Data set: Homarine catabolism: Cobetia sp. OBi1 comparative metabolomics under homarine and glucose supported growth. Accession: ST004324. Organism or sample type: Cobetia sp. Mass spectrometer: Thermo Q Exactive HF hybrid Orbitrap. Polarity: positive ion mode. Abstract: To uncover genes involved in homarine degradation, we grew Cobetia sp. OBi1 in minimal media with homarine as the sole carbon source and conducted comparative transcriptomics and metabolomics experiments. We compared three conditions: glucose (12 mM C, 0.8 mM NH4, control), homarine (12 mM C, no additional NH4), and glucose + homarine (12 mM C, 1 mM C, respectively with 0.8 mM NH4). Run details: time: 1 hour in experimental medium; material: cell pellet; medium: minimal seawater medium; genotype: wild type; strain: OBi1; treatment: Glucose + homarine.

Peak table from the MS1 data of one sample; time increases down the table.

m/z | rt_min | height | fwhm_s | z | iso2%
190.957 | 1.84 | 6.7e4 | 24 | - | -
188.958 | 1.84 | 6.5e4 | 23 | - | -
174.149 | 1.84 | 1.7e4 | 12 | - | -
493.327 | 1.84 | 9.5e3 | 41 | - | -
109.065 | 1.84 | 8.5e3 | 31 | - | -
432.281 | 1.86 | 6.9e4 | 10 | 1 | -
156.138 | 1.86 | 1.4e4 | 24 | - | -
150.091 | 1.86 | 9.6e3 | 35 | - | -
388.254 | 1.88 | 9.4e4 | 10 | 1 | -
193.144 | 1.88 | 4.3e4 | 7 | - | -
164.074 | 1.88 | 3.1e4 | 7 | - | -
231.171 | 1.88 | 1.9e4 | 9 | - | -
187.079 | 1.88 | 1.3e4 | 5 | - | -
238.201 | 1.88 | 1.1e4 | 6 | - | -
272.259 | 1.88 | 1.1e4 | 121 | - | -
304.285 | 1.88 | 9.9e3 | 12 | - | -
186.149 | 1.88 | 8.7e3 | 17 | - | -
120.056 | 1.88 | 8.5e3 | 20 | - | -
385.111 | 1.90 | 5.2e4 | 7 | - | -
135.102 | 1.90 | 4.7e4 | 9 | - | -
383.103 | 1.90 | 3.9e4 | 7 | - | -
210.170 | 1.90 | 2.3e4 | 8 | - | -
134.090 | 1.90 | 1.6e4 | 11 | - | -
407.093 | 1.90 | 1.3e4 | 5 | - | -
400.130 | 1.90 | 8.8e3 | 4 | - | -
306.191 | 1.91 | 1.1e4 | 85 | - | -
152.128 | 1.91 | 1.0e4 | 5 | - | -
90.111 | 1.91 | 9.6e3 | 39 | - | -
291.273 | 1.91 | 9.3e3 | 34 | - | -
111.064 | 1.91 | 9.2e3 | 21 | - | -
384.146 | 1.91 | 9.1e3 | 7 | - | -
354.939 | 1.91 | 8.2e3 | 11 | - | -
230.175 | 1.93 | 2.8e4 | 8 | - | -
212.165 | 1.93 | 2.5e4 | 7 | - | -
218.175 | 1.93 | 1.9e4 | 10 | - | -
262.238 | 1.93 | 1.4e4 | 31 | - | -
405.086 | 1.93 | 1.1e4 | 4 | - | -
135.097 | 1.93 | 1.0e4 | 12 | - | -
371.327 | 1.93 | 9.2e3 | 21 | - | -
182.118 | 1.93 | 9.2e3 | 15 | - | -
